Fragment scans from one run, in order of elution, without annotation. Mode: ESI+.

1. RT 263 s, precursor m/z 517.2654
|m/z|height [%]|
|:-:|:-:|
|126.0198|28|
|148.0033|100|
|159.1153|5|
|196.0270|5|
|208.0636|17|
|213.1639|4|
|215.1783|4|
|319.2426|9|
|337.2550|24|
|338.2535|7|
|355.2647|13|
|462.2675|31|
|463.2659|9|
|464.2716|12|
|480.2767|31|
|481.2792|10|
|484.2442|11|
|502.2579|16|

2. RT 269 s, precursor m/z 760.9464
|m/z|height [%]|
|:-:|:-:|
|148.0045|4|
|464.2818|100|
|465.2849|28|
|466.2827|8|
|482.2952|15|
|483.2946|5|
|486.2640|22|
|487.2701|6|
|504.2722|29|
|505.2793|9|
|522.2841|57|
|523.2881|16|
|524.2852|5|

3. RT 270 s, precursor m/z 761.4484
|m/z|height [%]|
|:-:|:-:|
|339.2657|4|
|464.2811|100|
|465.2843|31|
|466.2880|8|
|482.2914|13|
|483.2907|4|
|486.2654|26|
|487.2694|11|
|504.2762|29|
|505.2833|8|
|522.2845|57|
|523.2891|18|
|524.2867|6|

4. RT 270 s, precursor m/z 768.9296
|m/z|height [%]|
|:-:|:-:|
|329.2467|11|
|464.2808|100|
|465.2843|29|
|466.2845|9|
|482.2914|14|

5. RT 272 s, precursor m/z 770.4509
|m/z|height [%]|
|:-:|:-:|
|329.2495|6|
|339.2675|4|
|464.2812|100|
|465.2848|32|
|466.2812|8|
|482.2928|11|
|502.2264|4|
|504.2677|4|
|522.2839|9|

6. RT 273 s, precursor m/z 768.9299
|m/z|height [%]|
|:-:|:-:|
|339.2672|5|
|464.2820|100|
|465.2846|35|
|466.2822|10|
|482.2959|10|
|502.2321|5|
|504.2763|6|
|522.2848|11|

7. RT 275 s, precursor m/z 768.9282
|m/z|height [%]|
|:-:|:-:|
|464.2817|100|
|465.2839|31|
|466.2817|8|
|482.2914|11|
|502.2275|6|
|522.2880|8|

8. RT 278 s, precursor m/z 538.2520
|m/z|height [%]|
|:-:|:-:|
|107.0781|2|
|161.0965|1|
|161.1346|2|
|173.1352|3|
|175.1092|2|
|175.1396|1|
|187.1557|1|
|201.1672|4|
|211.1465|1|
|219.1364|2|
|255.2042|7|
|261.1855|2|
|283.2379|4|
|291.2019|1|
|295.2503|1|
|311.2459|1|
|323.2378|1|
|329.2497|9|
|343.2617|3|
|438.3338|1|
|502.2276|7|
|504.2146|2|
|520.1138|1|
|520.1999|6|
|520.2444|21|
|521.2426|8|
|522.2531|3|
|538.2496|100|

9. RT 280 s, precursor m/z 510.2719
|m/z|height [%]|
|:-:|:-:|
|121.0966|5|
|126.0206|20|
|148.0031|59|
|161.1304|8|
|163.1467|8|
|175.1472|10|
|199.1525|9|
|201.1628|18|
|203.1706|5|
|208.0586|13|
|215.1806|20|
|243.2098|10|
|257.1931|6|
|288.1193|10|
|302.1381|8|
|321.2540|8|
|339.2630|25|
|340.2704|5|
|361.2491|7|
|464.2835|74|
|465.2819|18|
|486.2642|100|
|487.2648|21|
|488.2689|7|
|502.2250|7|
|504.2723|45|
|505.2443|5|
|505.2853|13|

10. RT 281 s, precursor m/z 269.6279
|m/z|height [%]|
|:-:|:-:|
|121.1031|63|
|133.1091|43|
|161.1337|100|
|199.9807|70|
|210.1059|85|
|217.9981|75|
|227.1779|56|
|241.9991|42|

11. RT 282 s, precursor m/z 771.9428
|m/z|height [%]|
|:-:|:-:|
|339.2666|6|
|464.2824|100|
|465.2830|32|
|466.2822|9|
|482.2951|12|
|486.2689|11|
|502.2292|8|
|504.2747|18|
|505.2797|6|
|522.2814|38|
|523.2460|5|
|523.2915|10|
|524.2861|4|
|544.2681|4|

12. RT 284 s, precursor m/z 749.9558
|m/z|height [%]|
|:-:|:-:|
|339.2726|4|
|464.2822|100|
|465.2847|33|
|466.2827|8|
|482.2921|12|

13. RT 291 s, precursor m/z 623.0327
|m/z|height [%]|
|:-:|:-:|
|269.9395|4|
|289.9430|8|
|290.9301|5|
|291.9393|4|
|329.9549|5|
|331.9521|13|
|333.9489|5|
|351.9588|8|
|352.9440|4|
|353.9560|4|
|393.9703|21|
|413.9771|17|
|415.9689|13|
|455.9872|21|
|457.9839|7|
|475.9924|22|
|477.9894|38|
|478.9847|5|
|540.0062|100|
|541.0081|12|
|558.0181|32|
|559.0207|4|
|623.0315|100|

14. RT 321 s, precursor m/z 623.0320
|m/z|height [%]|
|:-:|:-:|
|287.9464|6|
|289.9423|8|
|291.9384|4|
|329.9599|4|
|331.9536|10|
|333.9539|4|
|351.9578|8|
|353.9520|5|
|393.9692|19|
|395.9639|4|
|413.9772|13|
|415.9743|13|
|455.9872|21|
|457.9850|8|
|475.9915|20|
|477.9903|36|
|478.9861|4|
|540.0072|100|
|541.0043|12|
|558.0161|35|
|559.0226|6|
|623.0328|92|

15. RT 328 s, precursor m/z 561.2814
|m/z|height [%]|
|:-:|:-:|
|142.9385|100|
|383.3269|4|
|441.3325|11|
|442.3400|4|
|561.2851|13|

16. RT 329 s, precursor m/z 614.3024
|m/z|height [%]|
|:-:|:-:|
|107.0852|9|
|159.1136|10|
|161.1351|10|
|227.1764|10|
|257.2289|9|
|271.2088|11|
|283.2281|9|
|365.3183|30|
|383.2799|8|
|383.3259|34|
|384.3188|9|
|437.2383|16|
|455.2558|21|
|473.2155|13|
|473.2732|45|
|474.2672|17|
|491.2874|16|
|535.2103|13|
|553.2208|21|
|555.2426|18|
|571.2420|54|
|572.2449|22|
|573.2734|100|
|574.2822|41|
|589.2506|21|
|591.2666|13|
|591.2861|16|
|595.2610|12|

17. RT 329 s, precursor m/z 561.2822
|m/z|height [%]|
|:-:|:-:|
|142.9378|100|
|144.9352|6|
|441.3256|13|
|459.3371|4|
|561.2810|12|

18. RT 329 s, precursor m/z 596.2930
|m/z|height [%]|
|:-:|:-:|
|537.2603|4|
|555.2651|27|
|556.2734|8|
|573.2758|100|
|574.2799|31|
|575.2847|11|
|591.2889|11|

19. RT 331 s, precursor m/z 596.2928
|m/z|height [%]|
|:-:|:-:|
|519.2490|6|
|537.2598|4|
|555.2671|24|
|556.2681|7|
|573.1448|4|
|573.2748|100|
|574.2788|33|
|575.2796|8|
|591.2863|11|

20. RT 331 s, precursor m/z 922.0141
|m/z|height [%]|
|:-:|:-:|
|101.0640|2|
|142.9501|2|
|231.0946|2|
|247.2331|2|
|262.8905|2|
|282.2235|4|
|282.2784|15|
|283.2587|3|
|283.2832|2|
|300.2903|2|
|383.3398|3|
|384.3216|3|
|406.3375|2|
|436.3923|3|
|441.3366|5|
|453.9091|2|
|561.3222|2|
|675.2254|3|
|677.9622|2|
|789.9056|3|
|790.0021|4|
|922.0170|100|

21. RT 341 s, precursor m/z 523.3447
|m/z|height [%]|
|:-:|:-:|
|124.9998|5|
|147.1155|4|
|148.0048|24|
|149.1323|5|
|159.1201|4|
|161.1304|6|
|163.1507|5|
|184.0735|100|
|185.0752|10|
|361.2739|4|
|419.2258|4|
|486.2655|11|
|487.2796|5|

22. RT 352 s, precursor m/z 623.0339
|m/z|height [%]|
|:-:|:-:|
|267.9408|4|
|287.9530|6|
|289.9432|8|
|290.9298|7|
|291.9387|5|
|329.9547|4|
|331.9521|11|
|333.9493|6|
|351.9617|7|
|352.9501|4|
|353.9531|6|
|373.9707|5|
|393.9678|20|
|395.9579|4|
|413.9774|17|
|415.9719|16|
|455.9873|25|
|457.9837|8|
|475.9929|23|
|476.9924|4|
|477.9904|42|
|478.9778|6|
|539.8896|5|
|540.0071|100|
|541.0098|17|
|558.0183|35|
|559.0209|4|
|623.0324|100|

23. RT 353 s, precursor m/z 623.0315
|m/z|height [%]|
|:-:|:-:|
|245.9328|5|
|287.9467|4|
|289.9433|7|
|311.9487|4|
|329.9562|5|
|331.9491|10|
|351.9612|10|
|361.2735|5|
|371.9618|4|
|373.9630|4|
|393.9691|23|
|413.9745|15|
|415.9703|15|
|455.9857|19|
|457.9791|7|
|475.9939|21|
|477.9872|36|
|478.9939|6|
|540.0054|100|
|541.0094|9|
|558.0170|34|
|559.0159|6|
|623.0334|91|

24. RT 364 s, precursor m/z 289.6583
|m/z|height [%]|
|:-:|:-:|
|95.0746|10|
|104.1041|18|
|109.1002|9|
|121.1003|9|
|164.9929|7|
|174.9685|6|
|174.9917|7|
|181.0251|7|
|184.0728|56|
|188.9163|7|
|214.9402|18|
|216.9718|7|
|224.0907|7|
|226.9493|7|
|228.9802|8|
|237.9682|9|
|240.0994|44|
|252.9605|30|
|253.9835|7|
|254.0136|9|
|254.9686|7|
|256.0062|100|
|257.0045|10|
|270.9597|16|
|271.9857|8|
|272.9715|7|
|273.0097|7|
|274.0091|27|

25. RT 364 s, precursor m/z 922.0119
|m/z|height [%]|
|:-:|:-:|
|104.1066|17|
|134.9947|4|
|140.0673|5|
|145.0916|3|
|160.0034|3|
|164.9224|3|
|184.0782|11|
|269.2100|4|
|271.1794|3|
|290.0936|3|
|301.1783|3|
|311.1307|3|
|339.2735|4|
|405.2891|3|
|460.2228|4|
|485.2578|19|
|486.2336|3|
|486.2686|7|
|487.2654|4|
|522.3674|7|
|524.3033|4|
|533.2985|3|
|544.3354|25|
|545.2157|3|
|545.3284|8|
|789.9964|5|
|922.0179|100|

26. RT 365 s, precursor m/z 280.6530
|m/z|height [%]|
|:-:|:-:|
|100.0669|6|
|104.1038|13|
|112.9870|9|
|124.9840|5|
|131.0051|8|
|135.0823|7|
|136.9352|13|
|149.0125|11|
|150.0320|6|
|162.9469|8|
|167.0037|6|
|172.9555|13|
|184.0246|6|
|184.0723|100|
|185.0763|10|
|190.9425|6|
|193.0178|6|
|198.9599|11|
|210.9735|6|
|216.9771|21|
|228.9697|19|
|240.1077|13|
|244.0306|16|
|246.9906|9|
|255.0023|6|
|258.0461|8|
|272.9616|10|

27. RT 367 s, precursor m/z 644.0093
|m/z|height [%]|
|:-:|:-:|
|96.0880|6|
|140.0307|6|
|142.9031|6|
|142.9232|7|
|142.9376|8|
|152.0739|13|
|184.0747|8|
|187.9737|6|
|188.0894|17|
|199.0208|8|
|220.0290|19|
|243.0845|6|
|253.1932|7|
|267.2751|10|
|268.0543|7|
|285.2679|8|
|304.0793|13|
|341.2546|8|
|341.3031|100|
|342.3114|34|
|343.2936|5|
|463.1884|6|
|537.2549|6|
|545.2811|11|
|546.2877|9|
|547.2724|6|
|573.2782|8|

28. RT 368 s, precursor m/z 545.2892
|m/z|height [%]|
|:-:|:-:|
|104.1026|13|
|140.0695|13|
|142.9377|100|
|144.9342|8|
|146.9804|4|
|184.0746|15|
|339.2938|14|
|485.2594|25|
|486.2732|9|
|545.2870|81|

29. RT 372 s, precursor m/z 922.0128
|m/z|height [%]|
|:-:|:-:|
|104.0864|4|
|142.9402|4|
|301.1010|4|
|301.1308|7|
|548.9984|4|
|677.9504|6|
|922.0153|100|

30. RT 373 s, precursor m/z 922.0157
|m/z|height [%]|
|:-:|:-:|
|302.1285|4|
|512.2726|4|
|565.9559|4|
|648.9998|4|
|652.1951|4|
|688.3347|4|
|752.1071|4|
|790.0016|7|
|922.0084|100|

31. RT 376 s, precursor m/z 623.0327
|m/z|height [%]|
|:-:|:-:|
|204.9756|5|
|274.9276|5|
|287.9485|8|
|289.9347|7|
|290.9267|4|
|311.9489|6|
|329.9528|8|
|331.9518|10|
|351.9563|8|
|353.9566|7|
|373.9604|4|
|393.9699|28|
|395.9681|7|
|413.9774|16|
|415.9694|14|
|416.9686|4|
|455.9868|22|
|457.9859|9|
|475.9925|23|
|477.9894|42|
|478.9732|6|
|540.0051|100|
|541.0071|10|
|558.0187|35|
|559.0250|8|
|623.0299|82|

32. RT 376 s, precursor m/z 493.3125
|m/z|height [%]|
|:-:|:-:|
|104.1035|7|
|124.9998|4|
|127.0203|3|
|127.0359|5|
|172.0524|3|
|184.0107|3|
|184.0698|62|
|190.9622|3|
|243.1321|3|
|255.2088|3|
|258.1149|5|
|313.1313|3|
|313.2685|4|
|315.1327|3|
|337.2990|2|
|353.3049|9|
|354.3008|3|
|404.4896|3|
|478.3152|3|
|493.3123|100|

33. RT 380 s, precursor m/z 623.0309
|m/z|height [%]|
|:-:|:-:|
|125.9899|8|
|204.9713|4|
|248.9788|5|
|267.9371|5|
|277.2155|4|
|287.9484|5|
|289.9407|11|
|291.9421|7|
|311.9499|7|
|331.9508|9|
|351.9597|10|
|353.9581|5|
|354.9431|5|
|373.9679|6|
|393.9700|28|
|394.9713|5|
|395.9653|8|
|413.9783|15|
|415.9694|13|
|455.9874|18|
|457.9823|6|
|475.9955|27|
|477.9906|44|
|478.9777|7|
|540.0066|99|
|541.0034|8|
|558.0156|35|
|623.0314|100|

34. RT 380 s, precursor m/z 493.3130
|m/z|height [%]|
|:-:|:-:|
|95.0836|3|
|104.1029|6|
|127.0415|3|
|135.1199|3|
|155.0598|3|
|170.1150|3|
|184.0745|48|
|188.0668|3|
|197.0803|3|
|201.1667|4|
|213.0671|3|
|237.1212|3|
|243.1089|4|
|287.1435|3|
|299.1191|3|
|318.1792|3|
|431.3087|3|
|493.3112|100|

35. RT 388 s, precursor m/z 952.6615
|m/z|height [%]|
|:-:|:-:|
|104.0772|4|
|104.1061|35|
|140.0666|12|
|146.9786|6|
|342.3036|4|
|487.2804|53|
|488.1685|4|
|488.2843|13|
|489.2835|7|
|524.3687|4|
|544.2740|4|
|546.2068|6|
|546.2686|15|
|546.3522|100|
|547.3577|41|
|548.3591|6|
|815.5222|10|
|816.5186|7|
|948.5541|13|
|948.6031|12|
|949.5292|5|
|949.6011|21|
|950.6025|8|

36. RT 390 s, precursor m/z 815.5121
|m/z|height [%]|
|:-:|:-:|
|133.0845|1|
|184.0738|2|
|247.2065|1|
|291.2346|1|
|292.2343|1|
|371.2957|4|
|372.3014|1|
|815.5124|100|

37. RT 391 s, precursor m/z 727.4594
|m/z|height [%]|
|:-:|:-:|
|727.4590|100|

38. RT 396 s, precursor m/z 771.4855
|m/z|height [%]|
|:-:|:-:|
|96.0940|1|
|147.0858|1|
|152.1503|1|
|184.0730|13|
|185.0814|1|
|248.1427|1|
|248.2160|1|
|342.3167|1|
|461.2790|1|
|524.2610|1|
|545.0975|1|
|771.4853|100|

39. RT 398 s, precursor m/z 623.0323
|m/z|height [%]|
|:-:|:-:|
|239.0109|4|
|248.9782|4|
|289.9431|8|
|291.9387|5|
|311.9524|4|
|329.9552|6|
|331.9533|11|
|351.9457|5|
|393.9687|23|
|395.9672|4|
|413.9764|19|
|415.9758|15|
|455.9816|18|
|457.9842|6|
|475.9936|23|
|477.9904|32|
|478.9884|7|
|540.0039|100|
|541.0051|16|
|558.0115|29|
|559.0255|5|
|623.0302|89|

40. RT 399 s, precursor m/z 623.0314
|m/z|height [%]|
|:-:|:-:|
|248.9801|5|
|287.9497|6|
|289.9334|10|
|291.9390|5|
|331.9487|13|
|351.9569|11|
|353.9597|4|
|373.9659|4|
|391.9781|4|
|393.9721|20|
|395.9673|4|
|413.9780|15|
|415.9747|14|
|416.9453|4|
|455.9891|25|
|457.9841|6|
|475.9933|21|
|477.9882|35|
|478.9917|6|
|540.0059|100|
|541.0119|14|
|558.0178|28|
|559.0193|4|
|623.0314|84|

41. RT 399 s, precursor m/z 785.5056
|m/z|height [%]|
|:-:|:-:|
|184.0728|100|
|185.0734|8|
|785.5056|67|

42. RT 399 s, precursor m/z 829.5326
|m/z|height [%]|
|:-:|:-:|
|146.9844|2|
|164.9874|2|
|184.0747|8|
|217.1912|2|
|239.0938|2|
|249.1784|2|
|261.2234|6|
|292.8445|2|
|355.1737|2|
|402.7853|2|
|422.2577|2|
|441.3210|3|
|487.2322|2|
|526.2939|2|
|649.5300|2|
|829.5297|100|

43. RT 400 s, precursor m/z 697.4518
|m/z|height [%]|
|:-:|:-:|
|111.0438|1|
|142.9392|1|
|184.0731|1|
|261.2209|1|
|288.9193|1|
|332.9690|1|
|597.3370|1|
|653.2015|1|
|695.4434|1|
|697.4496|100|

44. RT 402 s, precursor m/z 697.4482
|m/z|height [%]|
|:-:|:-:|
|184.0765|1|
|697.4493|100|

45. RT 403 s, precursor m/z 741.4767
|m/z|height [%]|
|:-:|:-:|
|97.1017|1|
|106.0450|1|
|107.0859|1|
|133.0785|1|
|147.1079|1|
|175.0450|1|
|177.1172|1|
|184.0587|1|
|199.0764|1|
|209.0956|1|
|215.0870|1|
|226.0320|1|
|250.9409|1|
|261.2162|1|
|305.2396|1|
|306.1963|1|
|451.8513|1|
|501.3010|1|
|502.3413|1|
|741.4778|100|

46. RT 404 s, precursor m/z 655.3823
|m/z|height [%]|
|:-:|:-:|
|199.0202|5|
|461.3361|5|
|479.3486|43|
|480.3503|15|
|653.4235|100|
|655.3831|38|

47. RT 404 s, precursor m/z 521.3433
|m/z|height [%]|
|:-:|:-:|
|104.1051|2|
|127.0358|1|
|148.0063|2|
|155.0626|2|
|171.0640|2|
|184.0726|15|
|185.0858|1|
|232.0971|1|
|243.1189|1|
|258.1141|1|
|341.2961|1|
|381.1966|1|
|421.1975|1|
|421.2188|1|
|486.2491|1|
|486.2820|1|
|521.3425|100|

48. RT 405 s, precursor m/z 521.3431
|m/z|height [%]|
|:-:|:-:|
|104.1057|2|
|127.0342|1|
|148.0021|2|
|155.0683|1|
|171.0420|1|
|171.0644|1|
|184.0717|11|
|215.0905|1|
|232.0944|1|
|243.1132|1|
|258.1132|1|
|287.1389|1|
|339.2894|1|
|381.1891|2|
|421.2189|1|
|486.2753|1|
|506.3583|1|
|521.3437|100|

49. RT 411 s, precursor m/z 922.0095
|m/z|height [%]|
|:-:|:-:|
|162.0406|6|
|247.1788|4|
|301.1461|33|
|302.1593|5|
|344.8867|4|
|348.0129|5|
|372.8845|6|
|507.3164|4|
|652.2020|4|
|922.0135|100|

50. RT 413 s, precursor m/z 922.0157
|m/z|height [%]|
|:-:|:-:|
|160.9673|4|
|226.9649|4|
|234.8947|3|
|301.1455|25|
|361.1679|4|
|434.2476|4|
|507.3249|3|
|518.7984|3|
|612.3275|3|
|627.3906|4|
|644.0061|4|
|667.3808|4|
|677.9816|5|
|705.0485|3|
|922.0135|100|

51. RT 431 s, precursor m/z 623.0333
|m/z|height [%]|
|:-:|:-:|
|125.9914|4|
|269.9343|7|
|287.9445|5|
|289.9429|10|
|290.9285|5|
|291.9391|6|
|292.9279|4|
|331.9546|13|
|351.9565|11|
|352.9387|5|
|353.9576|5|
|391.9756|6|
|393.9707|27|
|395.9695|5|
|413.9706|18|
|415.9704|15|
|455.9868|22|
|457.9803|9|
|475.9889|19|
|477.9844|43|
|478.9826|4|
|540.0063|100|
|541.0084|11|
|558.0151|26|
|559.0165|5|
|623.0355|100|

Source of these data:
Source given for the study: animalia
Acquired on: maXis
Preparation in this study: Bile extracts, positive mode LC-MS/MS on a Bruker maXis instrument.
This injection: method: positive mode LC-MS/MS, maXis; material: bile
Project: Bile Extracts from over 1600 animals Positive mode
